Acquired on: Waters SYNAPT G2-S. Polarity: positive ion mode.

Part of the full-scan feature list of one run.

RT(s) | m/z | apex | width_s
20 | 295.8950 | 3.3e3 | 7
20 | 255.8687 | 3.2e3 | 7
20 | 385.8115 | 3.1e3 | 5
20 | 182.9617 | 3.1e3 | 6
20 | 266.8921 | 3.1e3 | 6
20 | 141.9588 | 3.0e3 | 7
20 | 92.9669 | 2.8e3 | 5
20 | 229.8931 | 2.6e3 | 6
20 | 301.8603 | 2.6e3 | 7
20 | 137.8863 | 2.6e3 | 6
20 | 138.9721 | 2.4e3 | 6
20 | 141.9355 | 2.1e3 | 8
20 | 141.9837 | 2.0e3 | 7
20 | 96.9722 | 1.9e3 | 6
20 | 210.8782 | 1.9e3 | 7
20 | 313.9056 | 1.9e3 | 5
20 | 111.9686 | 1.6e3 | 6
22 | 230.8901 | 5.9e3 | 9
22 | 246.8624 | 5.8e3 | 7
22 | 240.8878 | 5.4e3 | 7
22 | 423.3308 | 4.0e3 | 8
22 | 221.1382 | 4.0e3 | 10
22 | 533.3389 | 3.7e3 | 7
22 | 590.4253 | 3.5e3 | 8
22 | 790.5512 | 3.5e3 | 9
22 | 687.4855 | 3.3e3 | 7
22 | 784.4877 | 3.2e3 | 11
22 | 473.2627 | 3.1e3 | 5
22 | 964.6762 | 3.0e3 | 8
22 | 441.3187 | 2.9e3 | 10
22 | 555.3520 | 2.8e3 | 7
22 | 164.8731 | 2.7e3 | 7
22 | 131.9303 | 2.7e3 | 10
22 | 427.1169 | 2.5e3 | 10
22 | 593.4412 | 2.4e3 | 11
22 | 493.3525 | 2.3e3 | 7
22 | 674.5037 | 2.2e3 | 9
22 | 659.9815 | 2.1e3 | 10
22 | 892.5415 | 2.1e3 | 7
22 | 283.2636 | 2.1e3 | 11
22 | 418.8001 | 2.1e3 | 9
22 | 460.1938 | 2.1e3 | 8
22 | 340.2088 | 2.0e3 | 9
22 | 208.9121 | 2.0e3 | 6
22 | 848.5134 | 2.0e3 | 12
22 | 362.2229 | 1.9e3 | 10
22 | 414.7615 | 1.9e3 | 11
22 | 406.2484 | 1.8e3 | 9
22 | 583.9026 | 1.6e3 | 8
23 | 228.2687 | 8.2e4 | 7
23 | 241.1103 | 7.2e4 | 7
23 | 708.5612 | 5.7e4 | 9
23 | 256.3002 | 5.5e4 | 7
23 | 796.6134 | 4.6e4 | 9
23 | 453.1671 | 3.7e4 | 7
23 | 341.3051 | 2.7e4 | 9
23 | 570.4206 | 2.7e4 | 8
23 | 437.1933 | 2.5e4 | 7
23 | 288.2896 | 2.5e4 | 7
23 | 616.4617 | 2.5e4 | 8
23 | 309.2788 | 2.5e4 | 10
23 | 572.4356 | 2.4e4 | 8
23 | 660.4876 | 2.4e4 | 8
23 | 614.4469 | 2.3e4 | 8
23 | 415.2114 | 2.3e4 | 8
23 | 284.3311 | 2.1e4 | 8
23 | 526.3944 | 2.1e4 | 8
23 | 704.5144 | 1.9e4 | 8
23 | 528.4096 | 1.9e4 | 8
23 | 244.2634 | 1.9e4 | 7
23 | 123.0556 | 1.8e4 | 7
23 | 620.5091 | 1.8e4 | 10
23 | 884.6654 | 1.7e4 | 9
23 | 658.4727 | 1.5e4 | 8
23 | 520.3324 | 1.5e4 | 8
23 | 608.3868 | 1.4e4 | 9
23 | 564.3584 | 1.4e4 | 8
23 | 476.3061 | 1.4e4 | 8
23 | 415.2537 | 1.3e4 | 8
23 | 748.5404 | 1.3e4 | 8
23 | 459.2799 | 1.2e4 | 8
23 | 371.2272 | 1.2e4 | 8
23 | 316.3210 | 1.1e4 | 8
23 | 482.3684 | 1.1e4 | 8
23 | 432.2798 | 1.0e4 | 8
23 | 313.2739 | 1.0e4 | 9
23 | 503.3057 | 1.0e4 | 8
23 | 484.3837 | 1.0e4 | 8
23 | 133.0862 | 9.9e3 | 8
23 | 119.0859 | 9.7e3 | 8
23 | 531.3501 | 9.6e3 | 7
23 | 758.5531 | 9.6e3 | 8
23 | 487.3236 | 9.4e3 | 7
23 | 327.2022 | 9.1e3 | 8
23 | 547.3301 | 9.1e3 | 8
23 | 928.6918 | 8.8e3 | 9
23 | 381.2973 | 8.7e3 | 7
23 | 272.2948 | 8.6e3 | 8
23 | 263.0922 | 8.6e3 | 7
23 | 652.4108 | 8.6e3 | 9
23 | 177.1126 | 8.6e3 | 10
23 | 702.4992 | 8.5e3 | 8
23 | 349.1835 | 8.3e3 | 7
23 | 305.1571 | 7.9e3 | 6
23 | 393.2090 | 7.7e3 | 7
23 | 792.5662 | 7.6e3 | 8
23 | 445.3671 | 7.5e3 | 9
23 | 481.2620 | 7.4e3 | 7
23 | 443.2974 | 7.4e3 | 7
23 | 591.3563 | 7.3e3 | 8
23 | 682.4210 | 7.2e3 | 8
23 | 427.3569 | 7.2e3 | 9
23 | 295.1944 | 7.0e3 | 7
23 | 575.3768 | 6.9e3 | 8
23 | 638.3947 | 6.8e3 | 8
23 | 802.5783 | 6.8e3 | 9
23 | 437.2353 | 6.7e3 | 8
23 | 525.2879 | 6.6e3 | 7
23 | 726.4473 | 6.5e3 | 8
23 | 460.2799 | 6.4e3 | 7
23 | 516.2428 | 6.1e3 | 8
23 | 261.1307 | 6.1e3 | 7
23 | 311.1669 | 6.1e3 | 7
23 | 380.2245 | 6.0e3 | 7
23 | 352.1938 | 5.9e3 | 7
23 | 696.4368 | 5.8e3 | 9
23 | 339.1985 | 5.8e3 | 7
23 | 250.1780 | 5.7e3 | 8
23 | 429.3725 | 5.6e3 | 9
23 | 685.4676 | 5.5e3 | 9
23 | 594.3693 | 5.3e3 | 8
23 | 613.3400 | 5.2e3 | 7
23 | 509.3672 | 5.2e3 | 8
23 | 569.3138 | 5.1e3 | 9
23 | 89.0600 | 5.1e3 | 8
23 | 770.4731 | 5.0e3 | 8
23 | 647.4116 | 5.0e3 | 8
23 | 599.4340 | 5.0e3 | 8
23 | 746.5252 | 5.0e3 | 10
23 | 635.3820 | 5.0e3 | 8
23 | 311.2939 | 4.9e3 | 11
23 | 395.2061 | 4.7e3 | 9
23 | 467.3569 | 4.7e3 | 8
23 | 836.5926 | 4.6e3 | 8
23 | 555.4085 | 4.5e3 | 8
23 | 972.7176 | 4.5e3 | 9
23 | 332.3312 | 4.4e3 | 8
23 | 665.3952 | 4.3e3 | 9
23 | 505.1834 | 4.3e3 | 8
23 | 740.4628 | 4.3e3 | 9
23 | 465.3417 | 4.3e3 | 8
23 | 641.4419 | 4.2e3 | 8
23 | 593.3641 | 4.2e3 | 7
23 | 388.2534 | 4.1e3 | 8
23 | 839.2869 | 4.1e3 | 8
23 | 550.3425 | 4.1e3 | 7
23 | 217.1048 | 4.0e3 | 8
23 | 846.6032 | 4.0e3 | 7
23 | 621.4177 | 3.9e3 | 8
23 | 637.4675 | 3.9e3 | 10
23 | 823.3143 | 3.8e3 | 9
23 | 511.3829 | 3.8e3 | 8
23 | 399.2707 | 3.8e3 | 7
23 | 577.3916 | 3.7e3 | 7
23 | 643.3496 | 3.7e3 | 5
23 | 440.2109 | 3.6e3 | 9
23 | 643.4600 | 3.6e3 | 8
23 | 709.4698 | 3.6e3 | 6
23 | 599.3249 | 3.6e3 | 7
23 | 679.4061 | 3.6e3 | 7
23 | 440.3576 | 3.6e3 | 8
23 | 621.3685 | 3.5e3 | 9
23 | 395.3667 | 3.5e3 | 9
23 | 443.2669 | 3.5e3 | 8
23 | 577.3419 | 3.4e3 | 9
23 | 265.2525 | 3.3e3 | 11
23 | 681.4928 | 3.3e3 | 9
23 | 722.5055 | 3.2e3 | 9
23 | 814.5000 | 3.2e3 | 8
23 | 265.0886 | 3.2e3 | 8
23 | 709.4213 | 3.1e3 | 8
23 | 489.3393 | 3.1e3 | 7
23 | 731.4033 | 3.1e3 | 5
23 | 678.4776 | 3.0e3 | 8
23 | 920.6494 | 3.0e3 | 8
23 | 490.2815 | 3.0e3 | 5
23 | 657.3663 | 2.9e3 | 10
23 | 555.2983 | 2.9e3 | 6
23 | 549.3393 | 2.9e3 | 9
23 | 540.4596 | 2.9e3 | 9
23 | 511.2721 | 2.9e3 | 4
23 | 384.2357 | 2.8e3 | 9
23 | 876.6233 | 2.8e3 | 8
23 | 283.1747 | 2.7e3 | 7
23 | 634.4512 | 2.7e3 | 9
23 | 861.5708 | 2.7e3 | 5
23 | 775.4295 | 2.7e3 | 5
23 | 421.3152 | 2.7e3 | 7
23 | 409.1826 | 2.6e3 | 5
23 | 890.6299 | 2.6e3 | 7
23 | 623.4494 | 2.5e3 | 7
23 | 458.7878 | 2.5e3 | 9
23 | 440.8132 | 2.5e3 | 9
23 | 622.3677 | 2.5e3 | 9
23 | 667.4771 | 2.4e3 | 7
23 | 828.5156 | 2.4e3 | 7
23 | 431.3518 | 2.4e3 | 9
23 | 438.3415 | 2.4e3 | 6
23 | 265.1646 | 2.4e3 | 9
23 | 421.2528 | 2.4e3 | 6
23 | 368.4251 | 2.4e3 | 9
23 | 1008.7021 | 2.4e3 | 7
23 | 880.6194 | 2.4e3 | 5
23 | 579.4263 | 2.3e3 | 10
23 | 858.5244 | 2.3e3 | 7
23 | 753.4959 | 2.3e3 | 9
23 | 502.3723 | 2.2e3 | 9
23 | 585.2877 | 2.2e3 | 5
23 | 436.7745 | 2.2e3 | 8
23 | 480.8012 | 2.2e3 | 7
23 | 310.1693 | 2.2e3 | 6
23 | 725.5191 | 2.1e3 | 6
23 | 502.8139 | 2.1e3 | 11
23 | 615.9558 | 2.1e3 | 9
23 | 335.1676 | 2.1e3 | 5
23 | 471.3405 | 2.1e3 | 7
23 | 584.4031 | 2.1e3 | 6
23 | 226.1801 | 2.0e3 | 7
23 | 462.8264 | 2.0e3 | 9
23 | 539.4027 | 2.0e3 | 10
23 | 105.0703 | 1.9e3 | 15
23 | 489.3117 | 1.8e3 | 11
23 | 342.2384 | 1.7e3 | 7
23 | 173.1329 | 1.6e3 | 8
24 | 752.5872 | 5.9e4 | 9
24 | 227.2006 | 4.5e4 | 9
24 | 664.5352 | 4.1e4 | 9
24 | 840.6397 | 2.9e4 | 9
24 | 269.0994 | 2.5e4 | 10
24 | 625.4643 | 2.1e4 | 8
24 | 338.3416 | 2.1e4 | 9
24 | 669.4903 | 1.7e4 | 8
24 | 713.5166 | 1.4e4 | 8
24 | 581.4386 | 1.2e4 | 9
24 | 757.5434 | 1.1e4 | 8
24 | 299.2945 | 8.2e3 | 8
24 | 271.2631 | 7.4e3 | 7
24 | 801.5693 | 7.4e3 | 8
24 | 411.3616 | 7.0e3 | 9
24 | 729.4908 | 6.0e3 | 8
24 | 323.2256 | 5.8e3 | 8
24 | 619.4022 | 5.5e3 | 7
24 | 773.5173 | 5.2e3 | 8
24 | 597.4169 | 5.2e3 | 8
24 | 489.2095 | 4.7e3 | 8
24 | 553.3932 | 4.7e3 | 8
24 | 845.5957 | 4.3e3 | 9
24 | 460.2698 | 4.3e3 | 7
24 | 817.5437 | 3.8e3 | 7
24 | 266.1723 | 3.6e3 | 9
24 | 636.3838 | 3.4e3 | 8
24 | 106.0290 | 3.3e3 | 4
24 | 687.3767 | 3.1e3 | 7
24 | 637.3895 | 3.0e3 | 9
24 | 533.3159 | 3.0e3 | 9
24 | 637.3053 | 3.0e3 | 11
24 | 554.3947 | 2.9e3 | 5
24 | 397.3822 | 2.8e3 | 10
24 | 379.7036 | 2.8e3 | 10
24 | 409.3460 | 2.8e3 | 8
24 | 615.4216 | 2.7e3 | 6
24 | 365.1570 | 2.7e3 | 4
24 | 413.3765 | 2.7e3 | 10
24 | 546.3983 | 2.6e3 | 9
24 | 577.3660 | 2.6e3 | 6
24 | 285.0940 | 2.6e3 | 9
24 | 889.6224 | 2.6e3 | 9
24 | 489.2911 | 2.6e3 | 9
24 | 497.2357 | 2.5e3 | 6
24 | 723.4356 | 2.5e3 | 5
24 | 707.4550 | 2.4e3 | 6
24 | 371.7171 | 2.4e3 | 9
24 | 325.2736 | 2.3e3 | 10
24 | 578.3422 | 2.3e3 | 6
24 | 534.3142 | 2.1e3 | 6
24 | 397.3453 | 2.1e3 | 8
24 | 539.8756 | 2.0e3 | 10
24 | 557.4130 | 1.9e3 | 8
24 | 332.1918 | 1.9e3 | 8
24 | 321.3149 | 1.8e3 | 11
24 | 549.4142 | 1.8e3 | 9
24 | 95.0861 | 1.8e3 | 11
24 | 1016.7435 | 1.8e3 | 12
25 | 607.3907 | 1.1e4 | 12
25 | 537.4126 | 4.7e3 | 8
25 | 576.4827 | 4.6e3 | 10
25 | 443.3510 | 3.0e3 | 9
25 | 680.4107 | 2.7e3 | 8
25 | 614.4835 | 2.3e3 | 8
25 | 392.1568 | 1.9e3 | 8
25 | 442.3001 | 1.8e3 | 13
25 | 312.3266 | 1.8e3 | 8
25 | 753.4463 | 1.8e3 | 7
26 | 663.4529 | 5.0e4 | 12
26 | 701.4085 | 2.5e4 | 12
26 | 685.4350 | 1.7e4 | 12
26 | 551.3284 | 3.4e3 | 13
26 | 406.1718 | 2.2e3 | 12
26 | 721.5068 | 1.9e3 | 14
26 | 355.0696 | 1.8e3 | 10
26 | 247.2424 | 1.8e3 | 9
28 | 553.3688 | 3.5e3 | 17
28 | 647.4570 | 2.0e3 | 12
28 | 515.4121 | 1.9e3 | 12
29 | 537.3941 | 6.4e3 | 17
29 | 615.5000 | 2.1e3 | 17
29 | 555.3657 | 7.9e2 | 9
32 | 223.2058 | 1.2e3 | 25
33 | 653.4579 | 2.0e3 | 17
33 | 220.9335 | 7.1e2 | 8
33 | 411.3595 | 5.9e2 | 5
33 | 132.9557 | 5.6e2 | 10
34 | 383.1270 | 7.6e2 | 6
34 | 457.2910 | 6.7e2 | 7
34 | 692.6154 | 6.5e2 | 15
34 | 250.1176 | 5.7e2 | 9
35 | 637.4838 | 1.9e3 | 13
35 | 420.1885 | 1.0e3 | 10
35 | 192.0202 | 6.7e2 | 13
35 | 1194.8156 | 6.6e2 | 15
36 | 684.6498 | 8.5e2 | 8
36 | 203.1070 | 7.1e2 | 9
37 | 108.9618 | 5.3e2 | 21
37 | 179.0924 | 4.9e2 | 9
38 | 413.2908 | 6.4e2 | 8
40 | 184.8852 | 1.3e3 | 7
40 | 72.0811 | 8.5e2 | 22
40 | 179.9891 | 7.8e2 | 16
40 | 135.0668 | 5.9e2 | 11
40 | 597.0856 | 5.6e2 | 5
40 | 93.9745 | 5.4e2 | 15
40 | 801.6913 | 4.7e2 | 8
41 | 166.1339 | 6.0e2 | 17
42 | 111.9687 | 8.9e2 | 19
42 | 326.3775 | 6.5e2 | 5
42 | 352.1927 | 5.1e2 | 8
43 | 565.3556 | 8.3e2 | 10
43 | 193.1441 | 8.3e2 | 11
43 | 524.4748 | 6.5e2 | 22
43 | 128.1184 | 6.4e2 | 9
43 | 166.9590 | 5.9e2 | 9
43 | 291.1020 | 5.2e2 | 10
44 | 254.0415 | 1.0e3 | 18
44 | 451.1724 | 7.7e2 | 14
44 | 244.0756 | 7.2e2 | 8
44 | 613.0579 | 6.1e2 | 8
44 | 135.0800 | 5.2e2 | 6
44 | 818.6722 | 5.1e2 | 13
44 | 152.0818 | 5.0e2 | 9
44 | 841.2903 | 5.0e2 | 5
46 | 382.0658 | 7.3e2 | 21
47 | 365.2044 | 9.5e2 | 14
47 | 871.7138 | 7.4e2 | 8
47 | 460.2791 | 6.3e2 | 5
47 | 158.0406 | 5.7e2 | 7
47 | 121.9688 | 5.5e2 | 8
47 | 848.5140 | 5.0e2 | 7
48 | 116.1437 | 1.1e3 | 13
48 | 476.1690 | 7.8e2 | 16
48 | 425.1368 | 5.7e2 | 8
48 | 393.1101 | 5.3e2 | 18
50 | 184.8849 | 7.5e2 | 5
50 | 719.5233 | 6.2e2 | 11
51 | 427.2812 | 5.3e2 | 8
51 | 96.9722 | 4.7e2 | 6
52 | 391.2830 | 7.7e2 | 14
52 | 761.5732 | 6.7e2 | 6
52 | 859.7125 | 6.0e2 | 8
53 | 383.1287 | 5.7e2 | 11
